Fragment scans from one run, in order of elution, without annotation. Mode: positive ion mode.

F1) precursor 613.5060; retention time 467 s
-----
109.1014=124
121.1014=88
123.1168=104
133.1001=86
135.1161=91
161.1313=114
173.1323=81
241.1913=87
259.2068=300
261.2208=458
262.2274=79
317.2450=87
333.2405=280
335.2581=920
336.2600=196
337.2721=476
338.2690=77
489.3572=154
503.3714=105
504.3748=89
521.4343=216
522.4432=113
529.3886=76
539.4467=169
543.4060=130
595.4719=999
596.4732=465
597.4818=84
-----

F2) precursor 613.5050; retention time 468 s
-----
109.1021=143
121.1014=89
123.1177=104
149.1316=108
161.1313=131
231.2149=75
241.1916=109
259.2055=317
261.2218=440
263.2350=83
309.2433=88
333.2410=442
335.2572=985
336.2611=216
337.2721=463
338.2768=149
361.2761=76
489.3601=118
503.3743=103
517.3857=88
521.4359=223
531.4097=96
539.4427=164
540.4455=75
543.4030=111
595.4707=999
596.4744=405
597.4736=94
-----

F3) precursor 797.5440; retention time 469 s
-----
184.0742=453
519.2947=999
621.4138=246
-----

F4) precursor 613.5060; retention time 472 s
-----
95.0854=85
109.1029=107
121.1030=80
123.1143=100
135.1195=77
147.1169=120
241.1940=108
243.2100=105
259.2068=272
261.2208=583
262.2249=100
333.2415=331
334.2460=99
335.2581=930
336.2620=188
337.2724=451
338.2768=127
489.3551=114
503.3733=117
521.4337=297
522.4368=114
529.3906=93
531.4012=73
539.4435=150
543.4006=103
595.4722=999
596.4758=491
597.4825=103
-----

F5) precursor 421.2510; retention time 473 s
-----
146.9827=328
203.0452=132
221.0547=138
321.1440=999
322.1465=176
341.1732=36
-----

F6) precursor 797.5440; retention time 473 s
-----
184.0750=400
519.2932=999
-----

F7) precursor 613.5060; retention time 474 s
-----
95.0856=101
109.1016=133
121.1009=82
123.1165=117
135.1171=93
147.1174=100
173.1346=94
227.1747=81
241.1937=124
243.2094=91
259.2064=343
261.2213=443
262.2222=97
333.2422=340
334.2453=102
335.2581=999
336.2610=242
337.2735=563
338.2780=111
489.3567=106
503.3742=102
521.4329=258
522.4283=88
539.4426=221
540.4467=78
543.4025=132
595.4712=979
596.4762=475
-----

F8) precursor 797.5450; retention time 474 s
-----
519.2923=999
-----

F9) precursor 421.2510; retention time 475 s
-----
146.9825=319
203.0439=164
221.0540=200
266.1381=29
321.1428=999
322.1448=104
323.1465=40
341.1747=139
343.1891=29
-----

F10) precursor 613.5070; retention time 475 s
-----
95.0844=79
109.1019=110
123.1174=106
135.1176=82
147.1179=93
163.1491=116
173.1324=84
241.1840=85
259.2057=309
261.2225=404
262.2254=86
333.2430=294
334.2472=83
335.2578=995
336.2624=227
337.2748=469
338.2780=100
489.3559=111
503.3781=93
521.4367=235
522.4412=96
529.3894=88
531.4034=104
539.4476=143
543.4049=139
595.4725=999
596.4769=362
597.4802=117
-----

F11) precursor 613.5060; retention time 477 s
-----
109.1008=93
121.1024=96
123.1197=91
135.1187=118
147.1171=91
149.1334=90
161.1324=116
241.1931=185
259.2056=382
260.2095=93
261.2220=440
262.2222=96
333.2442=486
335.2586=999
336.2642=174
337.2746=549
338.2786=173
489.3587=103
503.3745=130
517.3896=118
521.4347=283
522.4379=89
529.3904=100
539.4445=160
543.4042=120
595.4703=874
596.4756=394
597.4750=94
-----

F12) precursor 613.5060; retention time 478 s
-----
81.0703=80
95.0876=100
107.0858=76
109.1023=91
147.1181=112
149.1332=111
159.1177=87
173.1329=96
241.1932=110
259.2068=330
261.2210=487
262.2256=125
317.2503=140
333.2415=340
335.2577=997
336.2610=243
337.2739=571
338.2744=119
489.3566=86
491.3731=76
503.3709=93
521.4359=241
529.3840=111
539.4419=185
543.4052=147
595.4714=999
596.4725=458
597.4752=107
-----

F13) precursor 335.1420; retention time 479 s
-----
67.0538=334
81.0691=640
91.0534=200
93.0708=566
95.0868=999
107.0874=229
109.1000=658
119.0871=303
121.0983=509
123.1168=379
133.1016=461
135.1177=308
147.1177=321
161.1317=314
177.1557=190
235.1296=209
243.2149=218
249.1818=278
261.2218=557
317.2514=287
-----

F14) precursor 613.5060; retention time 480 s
-----
95.0846=65
109.1023=138
123.1162=72
135.1172=74
147.1177=75
159.1156=69
161.1337=82
163.1468=65
241.1935=129
243.2103=67
259.2053=275
261.2224=414
262.2234=75
333.2427=339
335.2579=999
336.2608=163
337.2747=437
338.2752=99
489.3542=78
503.3709=66
517.3879=82
521.4351=219
522.4362=71
529.3863=70
539.4453=108
543.3998=75
595.4733=831
596.4736=390
-----

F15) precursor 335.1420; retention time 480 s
-----
67.0537=470
81.0711=854
83.0870=180
85.0680=116
93.0704=343
95.0856=999
96.0909=179
97.1013=126
105.0717=138
107.0866=203
109.1021=726
111.1172=141
121.1016=483
123.1197=157
135.1185=308
137.1340=178
147.1206=175
149.1339=220
163.1473=267
173.1337=145
191.1372=113
205.1629=133
235.1325=162
243.2035=122
261.2239=448
262.2230=144
279.2300=140
281.9706=184
-----

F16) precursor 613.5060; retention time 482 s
-----
81.0702=83
95.0859=104
109.1035=100
133.1023=90
135.1181=79
159.1146=79
163.1494=82
173.1316=89
241.1924=183
259.2061=316
261.2223=492
333.2431=373
334.2451=106
335.2583=999
336.2599=191
337.2730=456
338.2770=96
489.3573=104
503.3743=157
517.3889=83
521.4349=173
522.4402=113
529.3911=80
539.4440=202
543.4053=75
595.4700=958
596.4755=372
597.4723=120
-----

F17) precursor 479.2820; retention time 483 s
-----
69.0672=76
89.0593=44
155.0101=117
237.2152=66
283.2690=102
308.2907=106
311.2580=999
422.3231=46
441.2995=390
442.2977=88
447.2558=179
447.2850=46
-----

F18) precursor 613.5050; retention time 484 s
-----
109.1017=98
123.1174=81
133.1014=74
135.1169=99
147.1183=104
149.1324=70
161.1328=92
241.1983=76
243.2094=132
259.2058=338
261.2214=527
262.2246=104
333.2429=315
335.2581=999
336.2612=235
337.2729=502
338.2744=140
489.3674=109
503.3714=147
517.3829=81
521.4346=259
522.4401=109
529.3844=85
539.4467=146
543.3991=97
595.4720=998
596.4733=461
597.4797=117
-----

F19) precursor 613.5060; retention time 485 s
-----
95.0869=97
109.1015=79
121.1024=88
123.1175=76
135.1180=94
149.1341=110
159.1173=72
161.1320=88
243.2100=93
259.2054=319
261.2213=372
262.2249=79
317.2481=78
333.2426=396
335.2599=999
336.2590=250
337.2736=470
338.2771=79
489.3572=113
503.3771=89
517.3829=68
521.4335=226
522.4385=129
539.4441=181
543.4089=109
595.4709=815
596.4763=431
597.4758=86
-----

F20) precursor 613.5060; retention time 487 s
-----
95.0842=129
109.1018=112
121.1020=112
123.1164=102
135.1190=108
147.1152=87
149.1342=71
161.1329=90
163.1465=76
241.1794=71
259.2065=305
260.2081=76
261.2211=475
262.2253=89
333.2434=343
335.2588=929
336.2635=156
337.2733=541
338.2793=122
489.3625=109
503.3750=129
521.4354=175
522.4362=124
531.3980=95
539.4417=184
543.4049=115
595.4709=999
596.4735=468
-----

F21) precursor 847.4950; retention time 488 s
-----
184.0735=999
-----

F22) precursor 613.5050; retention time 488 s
-----
95.0869=74
109.1022=80
121.1022=72
123.1172=79
135.1174=106
149.1321=69
159.1189=106
161.1340=87
241.1926=170
259.2050=245
261.2201=513
262.2239=75
333.2411=291
334.2469=128
335.2566=999
336.2639=203
337.2710=487
338.2743=138
489.3539=81
503.3705=112
521.4343=148
529.3888=116
531.3976=90
539.4489=129
540.4457=74
543.4010=141
595.4736=784
596.4748=334
-----

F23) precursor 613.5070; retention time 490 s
-----
95.0855=83
109.1018=121
121.1028=97
123.1188=84
135.1172=111
147.1163=113
159.1189=78
161.1340=84
241.1956=135
243.2123=77
259.2060=238
261.2205=337
263.2373=84
333.2432=285
335.2579=999
336.2639=269
337.2728=527
338.2746=143
475.3458=78
503.3722=131
521.4346=229
522.4405=93
539.4459=143
540.4480=90
543.3998=90
544.4092=84
595.4684=814
596.4757=450
-----

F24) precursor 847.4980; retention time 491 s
-----
184.0734=143
185.0769=14
269.1402=10
284.2662=6
339.2912=16
509.7716=7
527.3108=6
539.2604=10
573.5124=13
603.3744=8
609.1263=19
677.4069=7
710.7538=7
730.4562=7
782.4904=11
788.4758=7
791.4547=7
804.5227=24
810.5283=9
812.5604=10
815.5739=14
828.5428=31
829.5453=23
830.5315=28
831.5636=20
832.5601=12
845.4982=22
847.5104=999
-----

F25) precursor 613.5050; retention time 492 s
-----
81.0675=92
95.0854=81
109.1008=62
161.1314=71
241.1904=189
259.2047=274
260.2122=97
261.2220=375
262.2230=65
279.2292=107
333.2416=356
335.2576=890
336.2621=287
337.2744=448
338.2765=82
503.3742=110
517.3864=100
521.4267=260
521.4542=64
522.4373=103
529.3871=80
531.4032=68
539.4462=165
540.4521=92
543.4042=93
595.4708=999
596.4767=524
597.4818=73
-----

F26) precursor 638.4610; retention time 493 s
-----
184.0739=999
185.0761=79
507.2548=24
597.2454=22
601.2603=161
-----

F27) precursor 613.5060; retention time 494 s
-----
95.0866=151
109.1007=90
123.1181=100
135.1159=105
149.1328=74
161.1323=87
163.1485=72
259.2057=246
260.2117=84
261.2223=414
263.2375=78
333.2429=267
334.2427=98
335.2585=816
336.2646=217
337.2709=490
338.2809=97
489.3579=116
503.3626=76
521.4353=227
522.4382=153
529.3834=78
539.4420=134
540.4494=102
543.3989=79
595.4707=999
596.4738=464
597.4757=73
-----

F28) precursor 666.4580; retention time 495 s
-----
184.0734=999
185.0762=72
-----

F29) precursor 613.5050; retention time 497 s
-----
121.1023=98
123.1207=108
133.0960=99
147.1183=91
159.1183=80
241.1917=165
243.2075=83
259.2068=326
261.2210=505
281.2123=70
317.2445=70
333.2428=292
334.2463=91
335.2583=999
336.2583=226
337.2718=399
338.2740=69
503.3619=74
503.3831=71
517.3882=110
521.4435=247
522.4288=97
531.3895=120
539.4523=179
540.4520=83
543.4033=102
595.4701=947
596.4733=402
-----

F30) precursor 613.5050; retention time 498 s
-----
95.0861=72
109.1003=117
123.1165=85
149.1344=67
259.2043=339
261.2204=341
262.2236=80
279.2365=88
281.2155=88
291.2307=95
317.2494=78
333.2401=257
335.2578=869
336.2634=135
337.2729=598
338.2777=90
479.3786=68
491.3804=83
503.3796=113
503.4202=83
521.4449=122
529.3833=92
531.3974=124
539.4288=97
539.4446=207
595.4695=999
596.4738=352
597.4809=109
-----

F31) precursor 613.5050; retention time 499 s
-----
81.0721=114
123.1151=124
135.1163=95
161.1325=171
163.1487=157
173.1343=139
175.1442=108
243.2114=113
259.2056=439
260.2105=95
261.2207=514
273.2212=94
333.2407=314
335.2575=896
336.2606=273
337.2688=506
338.2864=106
355.2964=81
375.2907=90
475.3436=84
489.3457=113
503.3740=219
521.4335=307
529.3876=96
531.4046=84
539.4407=176
595.4716=999
596.4742=596
-----

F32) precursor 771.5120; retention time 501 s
-----
89.0600=264
184.0768=999
195.0016=293
311.2835=209
313.2926=418
335.2590=355
351.2451=205
446.1001=298
461.2848=184
497.3022=175
578.5280=198
593.4687=164
609.4437=719
610.4437=185
611.4631=540
612.4670=325
735.4829=468
754.4949=343
754.5547=195
757.4882=329
757.5919=247
-----

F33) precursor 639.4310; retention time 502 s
-----
625.4436=999
-----

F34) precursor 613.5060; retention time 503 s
-----
89.0579=168
109.1019=125
133.0863=249
135.1157=111
147.1173=117
177.1131=131
177.1630=100
241.1961=99
259.2070=330
261.2221=437
291.2334=237
317.2507=94
333.2446=287
334.2454=170
335.2588=999
336.2618=170
337.2751=681
338.2777=143
360.2778=103
489.3613=117
491.2949=106
521.4421=278
543.4089=306
595.4724=900
596.4504=105
596.4830=301
597.3913=99
597.4705=132
-----

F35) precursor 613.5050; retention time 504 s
-----
89.0613=126
95.0871=201
109.1010=247
121.1008=135
133.0877=287
135.1144=145
159.1178=151
161.1347=113
173.1312=134
245.2283=104
259.2070=348
261.2184=466
263.2318=104
333.2411=236
335.2578=999
336.2573=290
337.2683=418
338.2769=183
355.2887=110
503.3748=104
521.4372=292
539.4408=172
543.4032=141
568.2904=114
576.5220=133
595.4701=671
596.4836=383
597.4733=200
-----

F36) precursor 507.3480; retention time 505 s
-----
125.0942=72
133.0858=116
176.9943=402
189.1597=76
195.0036=854
239.1502=81
261.2278=76
313.2730=584
353.2621=78
371.1609=167
383.1143=217
385.1115=190
395.2523=86
415.2202=389
424.1437=447
425.1463=453
425.2355=74
426.1412=999
427.1408=246
428.1378=176
428.3768=79
451.2886=98
469.3193=79
489.2556=354
489.2752=84
489.3642=91
490.2594=107
491.4310=79
-----

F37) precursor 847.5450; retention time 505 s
-----
184.0725=999
313.2800=255
-----

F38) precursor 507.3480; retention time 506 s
-----
83.0849=103
89.0601=118
176.9938=332
195.0038=956
229.1535=71
246.0954=95
269.0396=128
313.2662=225
313.2835=256
335.2535=135
339.2867=81
371.1703=124
384.1215=162
385.1140=174
415.2154=197
415.2335=120
416.2191=75
424.1450=688
425.1463=461
426.1410=999
427.1418=219
433.2269=97
467.3563=70
469.3315=72
489.2612=279
489.3631=160
491.4272=104
493.3207=104
-----

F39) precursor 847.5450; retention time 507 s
-----
184.0745=999
253.1395=254
313.2800=319
519.2966=260
830.5604=218
-----

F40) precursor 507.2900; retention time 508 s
-----
171.1028=102
176.9926=473
195.0030=999
205.0271=66
253.1459=76
269.0397=203
313.2742=687
314.2785=111
315.2813=68
353.2608=63
371.1571=96
383.1213=79
384.1262=64
385.1109=157
386.1129=111
393.2422=64
415.2220=383
424.1479=804
425.1496=507
426.1394=789
427.1390=200
427.1588=63
428.1412=150
433.2315=112
444.1429=91
444.1618=70
489.2480=109
489.2697=215
-----

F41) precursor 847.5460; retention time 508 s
-----
184.0751=999
-----

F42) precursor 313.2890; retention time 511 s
-----
57.0697=263
67.0544=256
69.0698=276
71.0867=454
81.0708=603
83.0847=424
85.1024=999
91.0609=175
95.0841=608
97.0979=252
99.0779=258
99.1173=164
103.0737=228
109.0996=564
123.1165=168
125.0943=157
137.1359=330
149.0085=149
149.0185=209
149.0288=215
187.1172=186
229.1544=200
237.2256=230
239.2375=401
257.2451=200
257.2590=158
268.2692=246
273.1833=293
-----

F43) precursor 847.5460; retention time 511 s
-----
117.0929=131
133.0850=234
177.1074=126
184.0735=999
365.2358=190
587.4768=138
603.4518=194
830.5624=156
-----

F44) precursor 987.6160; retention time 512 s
-----
985.5617=999
-----

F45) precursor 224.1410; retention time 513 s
-----
58.0659=38
60.0798=30
79.0540=87
91.0560=35
93.0707=424
99.9698=32
100.1089=21
101.9519=40
119.0485=32
121.0664=248
143.1223=20
159.9725=29
165.0554=999
166.0586=80
-----

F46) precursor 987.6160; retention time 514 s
-----
985.5736=999
-----

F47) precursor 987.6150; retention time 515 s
-----
455.2955=810
985.5683=999
-----

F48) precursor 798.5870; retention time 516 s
-----
184.0738=902
185.0746=31
313.2749=23
495.4008=42
719.3268=22
780.5519=999
781.5541=558
782.5607=133
-----

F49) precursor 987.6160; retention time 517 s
-----
627.4559=999
985.5648=770
-----

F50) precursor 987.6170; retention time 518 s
-----
986.5630=84
986.6007=29
987.4475=14
987.5832=999
987.7381=8
-----

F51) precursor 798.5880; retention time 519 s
-----
184.0737=855
185.0773=39
779.5583=24
780.5512=999
781.5546=478
782.5584=112
783.5626=25
-----

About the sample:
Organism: Camellia sinensis
Material: green tea
Project: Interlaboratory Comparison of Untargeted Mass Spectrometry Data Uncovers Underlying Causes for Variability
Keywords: natural products, green tea, comparison
